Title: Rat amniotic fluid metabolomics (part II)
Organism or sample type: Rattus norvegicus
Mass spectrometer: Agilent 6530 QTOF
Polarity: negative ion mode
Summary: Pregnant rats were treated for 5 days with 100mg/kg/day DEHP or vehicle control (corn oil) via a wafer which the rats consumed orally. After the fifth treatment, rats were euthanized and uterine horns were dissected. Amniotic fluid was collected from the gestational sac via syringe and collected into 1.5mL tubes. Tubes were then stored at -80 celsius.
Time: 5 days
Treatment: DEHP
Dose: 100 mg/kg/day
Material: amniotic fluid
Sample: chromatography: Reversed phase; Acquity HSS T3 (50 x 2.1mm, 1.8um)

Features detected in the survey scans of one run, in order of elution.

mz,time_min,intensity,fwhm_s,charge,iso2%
219.839,28.45,9.4e2,16,-,-
225.799,28.46,1.0e3,34,-,-
259.871,28.49,1.7e3,50,-,-
260.901,28.49,1.4e3,17,-,-
232.913,28.50,1.5e3,23,-,-
476.857,28.51,9.2e2,60,-,-
184.909,28.51,9.3e2,7,-,-
189.915,28.52,9.1e2,16,-,-
271.839,28.54,9.3e2,9,-,-
102.939,28.55,4.3e3,18,-,-
287.835,28.55,1.3e3,17,-,-
102.953,28.56,2.7e3,7,-,-
259.874,28.56,1.2e3,10,-,-
190.906,28.56,9.3e2,8,-,-
102.933,28.58,3.7e3,7,-,-
215.921,28.58,1.1e3,16,-,-
218.959,28.59,1.4e3,44,-,-
246.891,28.61,9.4e2,7,-,-
197.808,28.62,1.0e3,32,-,-
300.898,28.63,9.6e2,8,-,-
231.870,28.65,1.5e3,43,-,-
201.885,28.66,2.5e3,22,-,-
173.927,28.66,2.4e3,7,-,-
245.895,28.68,1.0e3,17,-,-
287.838,28.68,9.8e2,4,-,-
201.882,28.69,2.0e3,4,-,-
352.916,28.69,1.2e3,29,-,-
159.946,28.69,1.1e3,36,-,-
102.953,28.70,2.8e3,6,-,-
218.959,28.70,1.4e3,3,-,-
278.905,28.71,9.4e2,6,-,-
190.903,28.72,9.5e2,9,-,-
260.901,28.73,1.2e3,30,-,-
132.869,28.76,2.9e3,156,-,-
138.895,28.77,1.4e3,16,-,-
158.893,28.77,1.1e3,85,-,-
102.934,28.79,3.9e3,13,-,-
165.895,28.79,1.7e3,45,-,-
102.953,28.81,2.9e3,6,-,-
222.841,28.82,1.1e3,17,-,-
199.849,28.86,1.4e3,3,-,-
287.836,28.86,1.4e3,32,-,-
138.893,28.86,1.1e3,2,-,-
189.915,28.86,1.1e3,8,-,-
489.279,28.86,9.4e2,12,-,-
222.845,28.87,1.0e3,6,-,-
154.898,28.87,9.6e2,49,-,-
102.938,28.88,4.3e3,5,-,-
207.925,28.89,1.0e3,5,-,-
248.967,28.90,1.1e3,4,-,-
298.860,28.90,9.8e2,9,-,-
203.885,28.92,1.6e3,73,-,-
269.840,28.93,1.0e3,24,-,-
190.905,28.93,9.7e2,4,-,-
300.900,28.94,9.6e2,16,-,-
173.928,28.96,2.6e3,19,-,-
983.994,28.97,1.3e3,11,-,-
260.898,28.97,1.1e3,5,-,-
508.873,29.00,9.5e2,79,-,-
269.837,29.02,9.8e2,9,-,-
285.878,29.04,1.4e3,40,-,-
197.809,29.04,1.1e3,29,-,-
102.934,29.05,3.6e3,9,-,-
189.913,29.05,1.1e3,8,-,-
489.276,29.06,9.6e2,28,-,-
190.904,29.06,9.5e2,8,-,-
259.872,29.08,1.1e3,8,-,-
482.875,29.08,1.1e3,81,-,-
171.138,29.09,1.4e3,34,-,-
138.896,29.10,1.2e3,27,-,-
298.864,29.11,9.4e2,5,-,-
249.844,29.11,1.4e3,22,-,-
246.889,29.12,9.5e2,16,-,-
278.909,29.14,1.3e3,7,-,-
231.873,29.14,1.0e3,3,-,-
201.885,29.16,2.6e3,40,-,-
346.900,29.16,1.2e3,50,-,-
180.973,29.16,1.1e3,30,-,-
137.896,29.16,9.3e2,5,-,-
149.994,29.20,2.1e3,3,-,-
368.890,29.21,9.6e2,33,-,-
684.608,29.25,3.5e3,9,1,46
694.637,29.26,2.6e3,10,1,-
248.965,29.26,2.0e3,20,-,-
260.900,29.26,1.4e3,48,-,-
149.994,29.26,4.1e3,3,-,-
805.986,29.26,4.0e3,3,-,-
219.961,29.26,1.4e3,5,-,-
247.962,29.26,1.0e3,4,-,-
233.986,29.27,9.2e2,4,-,-
278.900,29.27,9.2e2,4,-,-
154.897,29.29,9.4e2,13,-,-
372.903,29.32,1.0e3,10,-,-
246.890,29.32,9.1e2,7,-,-
287.834,29.35,9.8e2,3,-,-
138.893,29.38,1.3e3,10,-,-
352.917,29.38,1.0e3,17,-,-
173.957,29.41,1.1e3,3,-,-
102.933,29.43,3.4e3,11,-,-
102.953,29.43,2.6e3,11,-,-
369.239,29.43,1.2e3,41,-,-
222.841,29.44,9.3e2,29,-,-
278.909,29.44,9.1e2,6,-,-
149.995,29.45,1.2e3,3,-,-
232.914,29.46,1.6e3,56,-,-
203.885,29.47,1.5e3,32,-,-
171.139,29.48,1.4e3,22,-,-
271.838,29.48,1.0e3,9,-,-
173.927,29.49,2.3e3,36,-,-
172.870,29.49,1.0e3,64,-,-
248.962,29.56,1.2e3,6,-,-
138.896,29.57,1.0e3,15,-,-
231.873,29.58,1.0e3,5,-,-
192.928,29.59,9.7e2,20,-,-
102.941,29.61,3.6e3,13,-,-
232.914,29.64,1.4e3,18,-,-
215.919,29.64,9.0e2,38,-,-
372.901,29.67,1.3e3,26,-,-
298.861,29.67,1.0e3,13,-,-
245.892,29.71,1.0e3,41,-,-
328.892,29.76,9.1e2,15,-,-
132.868,29.78,2.5e3,13,-,-
278.909,29.79,9.7e2,8,-,-
102.943,29.88,3.4e3,8,-,-
550.859,29.88,9.3e2,16,-,-
271.836,29.90,1.0e3,30,-,-
190.903,29.92,9.5e2,25,-,-
138.895,29.94,9.2e2,11,-,-
